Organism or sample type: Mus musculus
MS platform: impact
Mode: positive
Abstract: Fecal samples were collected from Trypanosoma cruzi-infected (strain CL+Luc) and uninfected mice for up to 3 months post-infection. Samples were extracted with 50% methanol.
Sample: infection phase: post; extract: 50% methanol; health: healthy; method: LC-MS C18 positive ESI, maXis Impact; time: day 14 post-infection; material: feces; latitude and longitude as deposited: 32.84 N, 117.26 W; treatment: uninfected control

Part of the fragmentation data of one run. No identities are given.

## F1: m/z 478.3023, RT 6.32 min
mz: 149.100 150.105 159.122 184.079 189.132 306.282 307.286 308.288 397.273 449.258
height: 21 3 3 3 11 100 24 3 5 3

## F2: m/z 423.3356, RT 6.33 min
mz: 93.076 121.106 147.119 149.101 149.137 150.103 159.122 189.132 203.147 324.364
height: 4 5 5 100 4 13 5 11 8 5

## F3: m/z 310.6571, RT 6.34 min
mz: 123.049 145.106 202.021 220.032 222.046 230.017 238.042 240.057 248.027 266.037
height: 50 16 18 30 28 25 47 26 47 100

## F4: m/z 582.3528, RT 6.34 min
mz: 146.065 147.068 174.059 175.063 192.070 193.073 245.158 337.255 355.266 356.269
height: 100 10 69 8 92 13 5 3 82 21

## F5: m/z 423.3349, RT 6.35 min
mz: 109.107 121.105 123.049 149.101 149.136 150.105 159.121 189.132 203.148 324.368
height: 8 11 6 100 6 14 6 16 10 27

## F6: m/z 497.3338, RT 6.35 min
mz: 104.113 149.101 184.078 195.006 333.244 367.219 385.227 479.316 494.326 495.306
height: 28 15 100 18 16 18 13 16 12 31

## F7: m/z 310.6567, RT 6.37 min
mz: 123.049 186.027 220.032 222.045 230.017 238.043 240.057 248.028 266.037 284.046
height: 32 18 34 17 16 40 28 50 100 17

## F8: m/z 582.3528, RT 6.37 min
mz: 146.065 147.069 174.059 175.062 192.070 193.073 199.152 245.158 355.266 356.269
height: 100 10 65 8 83 9 4 6 79 22

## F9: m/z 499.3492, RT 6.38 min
mz: 187.038 195.007 333.242 334.248 461.293 479.318 480.323 496.308 497.324 497.805
height: 3 9 16 4 10 7 2 3 100 13

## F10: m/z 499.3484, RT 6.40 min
mz: 147.121 195.007 333.244 461.293 461.790 479.314 496.306 497.321 497.805 499.341
height: 1 4 6 4 3 3 1 50 8 100

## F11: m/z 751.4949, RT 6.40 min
mz: 131.076 132.077 679.460 680.465
height: 26 8 100 35

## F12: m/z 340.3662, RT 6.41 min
mz: 81.076 85.070 93.075 95.091 105.075 155.148 186.226 200.204 249.177 335.193
height: 16 33 10 11 11 35 100 50 15 11

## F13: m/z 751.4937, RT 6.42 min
mz: 131.075 679.462 680.465 681.466
height: 24 100 33 9

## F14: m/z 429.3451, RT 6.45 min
mz: 107.089 145.106 147.120 159.122 213.167 227.187 253.198 303.237 411.328 412.328
height: 19 28 24 40 18 19 20 20 100 30

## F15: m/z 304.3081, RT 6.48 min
mz: 91.060 92.063 212.242 213.245
height: 100 8 99 12

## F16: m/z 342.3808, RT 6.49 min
mz: 83.090 97.106 99.086 107.092 155.148 156.150 186.226 187.228 340.361 342.377
height: 6 9 12 6 89 9 68 6 77 100

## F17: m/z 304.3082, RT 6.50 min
mz: 91.060 92.063 212.241 213.244
height: 100 7 91 11

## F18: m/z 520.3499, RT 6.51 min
mz: 86.102 104.112 125.005 184.078 185.081 258.114 337.277 502.331
height: 4 22 6 100 6 3 3 4

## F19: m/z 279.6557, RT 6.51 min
mz: 86.102 104.112 131.007 136.937 154.947 172.956 180.961 184.078 198.972 216.982
height: 18 49 23 24 22 18 24 100 26 29

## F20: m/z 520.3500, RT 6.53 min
mz: 86.102 104.112 125.005 184.078 185.081 258.113 337.278 502.331
height: 5 23 6 100 6 3 3 4

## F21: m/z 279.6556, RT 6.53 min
mz: 104.112 112.996 125.005 136.937 154.947 172.957 180.961 184.078 198.972 216.982
height: 60 25 19 21 18 18 26 100 31 22

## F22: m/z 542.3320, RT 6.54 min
mz: 86.103 104.112 146.988 184.078 337.275 421.117 451.498 483.250 484.254 542.326
height: 5 39 27 45 12 4 5 100 22 15

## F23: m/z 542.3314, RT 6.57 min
mz: 104.113 146.987 184.079 337.274 338.280 347.299 395.487 421.127 483.250 484.254
height: 38 17 44 8 9 7 8 13 100 38

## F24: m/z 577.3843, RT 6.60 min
mz: 97.070 109.070 141.023 159.034 257.194 271.209 365.324 383.334 384.337 401.344
height: 9 15 45 12 28 14 13 100 30 28

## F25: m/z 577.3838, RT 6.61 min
mz: 97.070 109.070 141.023 159.033 257.194 271.209 365.324 383.335 384.337 401.346
height: 14 18 58 12 31 16 12 100 34 29

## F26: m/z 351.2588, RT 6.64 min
mz: 91.061 98.981 107.091 121.034 147.123 150.062 167.039 329.206 347.195 349.240
height: 8 14 7 9 7 7 8 11 18 100

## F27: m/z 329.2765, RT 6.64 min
mz: 81.076 93.075 95.091 107.091 109.107 121.107 135.122 161.138 261.223 279.236
height: 63 41 100 38 84 58 53 37 38 38

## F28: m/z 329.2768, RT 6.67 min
mz: 81.076 93.075 95.091 107.090 109.106 121.106 123.122 135.121 161.137 261.225
height: 62 32 100 38 73 50 34 37 30 25

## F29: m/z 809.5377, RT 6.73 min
mz: 131.076 351.252 353.204 459.249 481.331 483.306 518.322 737.505 738.508 806.576
height: 63 31 15 19 30 31 42 100 29 13

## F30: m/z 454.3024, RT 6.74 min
mz: 98.990 109.106 149.102 175.118 189.126 282.279 313.277 314.281 366.265 452.427
height: 13 19 16 14 13 17 100 28 40 13

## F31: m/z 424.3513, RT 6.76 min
mz: 85.034 144.107 149.101 175.117 189.132 203.147 257.195 335.192 353.204 424.345
height: 41 10 100 12 30 11 11 61 34 52

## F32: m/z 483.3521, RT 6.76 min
mz: 133.102 149.101 184.074 189.130 308.300 309.303 313.279 333.244 481.329 483.346
height: 1 1 1 1 7 2 1 1 17 100

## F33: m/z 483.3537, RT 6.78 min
mz: 89.067 149.100 149.139 308.298 309.301 333.238 339.292 397.277 481.332 483.347
height: 1 1 1 7 2 1 1 1 13 100

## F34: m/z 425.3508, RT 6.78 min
mz: 85.034 135.120 149.101 150.104 175.114 189.132 203.147 335.192 353.202 425.347
height: 18 8 100 9 9 37 13 9 8 12

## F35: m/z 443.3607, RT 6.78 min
mz: 121.107 135.122 149.101 150.104 151.080 165.096 175.118 189.132 203.147 425.345
height: 10 7 100 7 9 20 10 53 11 13

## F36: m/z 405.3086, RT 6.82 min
mz: 145.105 149.137 199.154 213.169 215.184 309.261 310.264 337.254 355.267 369.283
height: 51 24 26 22 24 100 27 28 52 22

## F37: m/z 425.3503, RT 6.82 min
mz: 85.034 105.075 145.106 149.102 149.136 150.104 175.118 189.131 203.148 309.260
height: 8 5 8 100 5 9 7 49 9 9

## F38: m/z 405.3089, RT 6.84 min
mz: 145.106 147.122 149.137 199.152 201.167 213.169 309.263 310.264 355.266 369.283
height: 55 30 20 21 24 23 100 29 52 25

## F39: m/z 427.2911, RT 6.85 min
mz: 149.100 150.103 159.122 175.116 189.131 190.135 191.112 337.208 338.211 355.217
height: 100 17 7 14 37 9 8 23 8 23

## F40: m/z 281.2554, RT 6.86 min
mz: 81.076 83.092 95.091 105.075 107.091 109.106 119.090 121.106 133.105 147.122
height: 69 41 100 32 33 73 39 43 45 36

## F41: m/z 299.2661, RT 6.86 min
mz: 81.076 83.091 95.091 107.091 109.107 121.106 133.106 135.122 147.121 149.137
height: 52 39 100 40 61 45 45 43 38 34

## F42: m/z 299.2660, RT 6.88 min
mz: 81.076 83.091 93.075 95.091 97.107 107.090 109.106 121.106 133.107 135.122
height: 84 35 41 100 39 41 53 48 47 36

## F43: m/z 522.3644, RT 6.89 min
mz: 86.103 104.113 125.005 131.076 184.078 185.081 258.114 339.293 504.346 522.358
height: 5 23 7 2 100 8 3 4 4 23

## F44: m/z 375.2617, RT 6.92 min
mz: 95.091 123.049 151.080 152.083 163.081 177.096 191.112 192.112 337.206 355.217
height: 9 7 100 11 7 8 25 5 8 6

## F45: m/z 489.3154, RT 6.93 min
mz: 122.031 130.056 133.107 151.080 419.187 453.302 453.799 486.369 487.272 487.374
height: 32 13 13 12 16 28 21 39 13 100

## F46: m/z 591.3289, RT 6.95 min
mz: 180.106 181.110 299.142 301.158 302.160 303.173 304.177 466.235 467.236
height: 31 4 4 100 18 18 3 12 4

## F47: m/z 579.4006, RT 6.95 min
mz: 141.023 241.199 255.215 259.210 367.339 368.343 385.350 386.352 577.359 577.863
height: 51 22 17 16 100 35 58 19 25 14

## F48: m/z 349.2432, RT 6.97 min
mz: 98.981 109.107 116.992 147.121 151.080 190.992 209.001 235.098 291.160 335.192
height: 100 29 45 38 68 48 33 32 35 34

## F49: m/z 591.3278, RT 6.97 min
mz: 124.081 180.106 181.109 299.142 301.158 302.161 303.172 304.176 466.235 467.240
height: 2 36 4 4 100 22 19 3 15 5

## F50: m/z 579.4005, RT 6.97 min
mz: 141.023 159.033 241.198 255.215 367.338 368.340 385.349 386.352 577.359 577.860
height: 52 17 21 15 100 40 65 20 37 16

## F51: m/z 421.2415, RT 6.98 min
mz: 121.106 146.986 149.102 151.079 221.058 321.146 337.209 351.185 369.199 419.182
height: 17 73 18 19 61 100 37 18 18 23

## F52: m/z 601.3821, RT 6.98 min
mz: 163.005 165.097 199.026 217.035 369.349 425.341 426.342 557.276 599.369 599.870
height: 8 31 76 27 7 100 26 7 24 12

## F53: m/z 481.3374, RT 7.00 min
mz: 86.102 104.112 149.099 165.094 184.076 187.041 293.276 317.248 318.250 479.315
height: 5 18 5 7 20 44 7 100 25 8

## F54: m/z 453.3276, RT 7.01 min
mz: 107.089 115.042 137.064 147.122 161.139 165.096 177.098 205.129 318.251 451.276
height: 60 100 62 49 53 60 46 46 68 53

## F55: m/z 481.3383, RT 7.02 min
mz: 104.113 124.080 125.005 165.096 184.079 187.042 293.273 317.248 318.250 479.309
height: 23 11 10 13 32 38 10 100 27 12

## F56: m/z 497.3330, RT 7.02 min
mz: 95.088 104.112 105.076 107.091 131.076 184.077 258.115 283.134 477.303 495.313
height: 11 11 12 10 24 100 15 11 11 64

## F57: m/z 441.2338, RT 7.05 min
mz: 133.108 135.123 147.125 149.101 150.104 165.095 175.118 189.132 203.148 439.282
height: 12 14 12 100 14 18 15 62 12 16

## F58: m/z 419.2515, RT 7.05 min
mz: 121.107 123.123 181.091 195.106 197.085 198.089 231.106 235.099 237.116 249.115
height: 12 15 14 11 100 20 11 11 13 11

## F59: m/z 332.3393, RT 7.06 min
mz: 91.060 92.064 240.273 241.277 332.334
height: 68 6 96 14 100

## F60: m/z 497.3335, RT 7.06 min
mz: 124.047 131.077 135.122 155.018 165.094 184.078 258.119 317.248 423.259 495.317
height: 12 19 11 15 11 52 13 12 10 100
